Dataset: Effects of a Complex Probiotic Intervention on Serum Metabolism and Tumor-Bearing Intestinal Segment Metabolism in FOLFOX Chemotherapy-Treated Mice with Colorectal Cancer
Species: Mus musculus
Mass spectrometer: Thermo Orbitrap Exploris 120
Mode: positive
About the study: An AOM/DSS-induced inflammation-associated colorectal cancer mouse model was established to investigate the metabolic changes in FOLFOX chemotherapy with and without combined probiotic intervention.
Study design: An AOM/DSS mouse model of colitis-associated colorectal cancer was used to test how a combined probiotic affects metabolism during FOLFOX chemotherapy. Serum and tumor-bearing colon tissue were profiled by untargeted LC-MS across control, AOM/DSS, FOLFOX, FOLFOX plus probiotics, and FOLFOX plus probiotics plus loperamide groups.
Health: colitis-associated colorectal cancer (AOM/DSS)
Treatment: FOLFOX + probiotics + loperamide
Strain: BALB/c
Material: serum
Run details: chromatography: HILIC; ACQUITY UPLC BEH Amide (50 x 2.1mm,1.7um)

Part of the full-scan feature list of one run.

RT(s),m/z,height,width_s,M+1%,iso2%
226,612.184,1.2e5,5,-,-
226,198.974,1.1e5,3,-,-
226,219.174,1.1e5,5,-,-
226,450.148,9.9e4,4,-,-
227,432.222,1.4e6,5,16,-
227,266.076,1.1e6,4,-,-
227,276.144,8.4e5,2,-,-
227,473.142,6.0e5,3,-,-
227,189.123,6.0e5,3,-,-
227,282.050,5.7e5,4,-,-
227,491.153,5.6e5,3,-,-
227,188.992,4.8e5,5,-,-
227,464.117,4.4e5,5,-,-
227,365.069,3.6e5,5,-,-
227,590.146,3.1e5,3,-,-
227,509.163,2.8e5,2,-,-
227,434.128,1.5e5,5,-,-
227,628.501,9.8e4,5,-,-
227,584.473,8.2e4,10,-,-
227,286.151,7.2e5,3,-,-
227,400.196,6.8e5,4,-,-
227,416.117,6.5e5,3,-,-
227,258.124,5.4e5,2,-,-
227,184.980,1.5e5,3,-,-
227,444.069,1.3e5,3,-,-
227,142.035,8.2e4,87,-,-
227,198.124,7.8e4,72,-,-
227,173.103,6.4e4,15,-,-
228,169.058,3.2e6,8,5,-
228,84.044,2.3e6,9,5,-
228,185.032,8.5e5,9,7,-
228,388.160,2.3e5,3,-,-
228,175.109,2.2e5,4,-,-
228,212.101,1.3e5,5,-,-
228,276.196,1.2e5,3,-,-
228,205.086,1.1e5,17,-,-
228,402.098,1.0e5,18,-,-
228,147.086,9.0e4,6,-,-
228,167.022,8.9e4,8,-,-
228,253.015,8.9e4,6,-,-
